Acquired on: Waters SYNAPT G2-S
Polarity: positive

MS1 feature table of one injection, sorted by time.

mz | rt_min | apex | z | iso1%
191.143 | 3.77 | 7.9e2 | - | -
507.112 | 3.80 | 5.0e3 | - | -
331.081 | 3.80 | 1.5e3 | - | -
336.026 | 3.80 | 6.9e2 | - | -
286.078 | 3.80 | 4.4e2 | - | -
203.110 | 3.82 | 4.5e3 | - | -
125.096 | 3.82 | 2.5e3 | - | -
220.136 | 3.82 | 1.8e3 | - | -
238.143 | 3.82 | 1.5e3 | - | -
156.066 | 3.82 | 1.5e3 | - | -
163.112 | 3.82 | 1.2e3 | - | -
909.592 | 3.82 | 3.3e2 | - | -
167.070 | 3.85 | 3.2e3 | - | -
121.065 | 3.85 | 3.1e3 | - | -
249.073 | 3.85 | 2.9e3 | - | -
251.163 | 3.85 | 1.8e3 | - | -
291.156 | 3.85 | 1.3e3 | - | -
233.153 | 3.85 | 9.0e2 | - | -
191.107 | 3.85 | 5.0e2 | - | -
247.132 | 3.87 | 1.9e3 | - | -
265.143 | 3.87 | 1.9e3 | - | -
376.268 | 3.87 | 1.6e3 | - | -
219.138 | 3.87 | 9.6e2 | - | -
201.128 | 3.87 | 5.7e2 | - | -
175.112 | 3.87 | 3.7e2 | - | -
171.149 | 3.87 | 2.8e2 | - | -
416.263 | 3.88 | 1.6e3 | - | -
293.136 | 3.88 | 1.5e3 | - | -
477.102 | 3.88 | 1.1e3 | - | -
217.122 | 3.88 | 7.0e2 | - | -
193.121 | 3.88 | 4.8e2 | - | -
457.203 | 3.88 | 2.9e2 | - | -
266.138 | 3.90 | 2.4e3 | - | -
263.126 | 3.90 | 1.5e3 | - | -
344.242 | 3.90 | 1.4e3 | - | -
582.215 | 3.90 | 1.2e3 | - | -
306.130 | 3.90 | 6.5e2 | - | -
177.164 | 3.90 | 6.4e2 | - | -
245.116 | 3.90 | 6.0e2 | - | -
264.126 | 3.90 | 3.2e2 | - | -
179.106 | 3.90 | 2.7e2 | - | -
516.246 | 3.92 | 1.3e3 | 1 | 24
395.164 | 3.92 | 1.3e3 | - | -
538.229 | 3.92 | 6.7e2 | - | -
357.212 | 3.92 | 3.3e2 | - | -
277.141 | 3.95 | 3.7e2 | - | -
137.060 | 3.97 | 8.3e2 | - | -
357.003 | 3.97 | 6.6e2 | - | -
347.231 | 3.97 | 4.2e2 | - | -
249.147 | 3.99 | 8.6e2 | - | -
461.106 | 3.99 | 7.2e2 | - | -
371.166 | 3.99 | 5.3e2 | - | -
357.086 | 4.00 | 8.3e2 | - | -
164.107 | 4.02 | 2.0e3 | - | -
272.060 | 4.02 | 1.2e3 | - | -
295.151 | 4.02 | 9.5e2 | - | -
428.138 | 4.02 | 8.1e2 | - | -
145.101 | 4.02 | 3.0e2 | - | -
135.117 | 4.04 | 4.9e3 | 1 | 13
392.227 | 4.04 | 4.1e3 | 1 | 17
325.175 | 4.04 | 3.5e3 | - | -
413.154 | 4.04 | 2.5e3 | - | -
177.127 | 4.04 | 1.9e3 | - | -
166.086 | 4.04 | 1.9e3 | - | -
226.107 | 4.04 | 1.3e3 | - | -
265.144 | 4.04 | 1.1e3 | - | -
149.132 | 4.04 | 1.0e3 | - | -
213.147 | 4.04 | 8.5e2 | - | -
511.116 | 4.04 | 6.5e2 | - | -
223.093 | 4.04 | 5.8e2 | - | -
223.133 | 4.04 | 3.6e2 | - | -
264.121 | 4.07 | 3.4e3 | - | -
265.142 | 4.07 | 1.7e3 | - | -
137.096 | 4.07 | 1.1e3 | - | -
149.098 | 4.07 | 1.1e3 | - | -
249.112 | 4.07 | 8.9e2 | - | -
426.174 | 4.07 | 8.3e2 | - | -
107.086 | 4.07 | 7.3e2 | - | -
309.168 | 4.07 | 5.4e2 | - | -
253.143 | 4.07 | 5.3e2 | - | -
321.169 | 4.07 | 5.2e2 | - | -
119.086 | 4.07 | 5.0e2 | - | -
205.122 | 4.07 | 4.5e2 | - | -
335.022 | 4.08 | 5.9e3 | 1 | 20
165.055 | 4.08 | 2.1e3 | - | -
207.065 | 4.08 | 1.8e3 | - | -
165.091 | 4.08 | 1.2e3 | - | -
258.170 | 4.08 | 1.0e3 | - | -
267.120 | 4.08 | 8.5e2 | - | -
287.054 | 4.08 | 6.2e2 | - | -
131.088 | 4.08 | 5.0e2 | - | -
109.102 | 4.08 | 3.3e2 | - | -
207.102 | 4.08 | 3.3e2 | - | -
181.122 | 4.08 | 3.2e2 | - | -
527.050 | 4.08 | 3.1e2 | - | -
196.143 | 4.10 | 2.2e3 | - | -
347.113 | 4.10 | 1.5e3 | - | -
463.085 | 4.10 | 7.9e2 | - | -
147.080 | 4.10 | 2.6e2 | - | -
270.170 | 4.12 | 6.5e2 | - | -
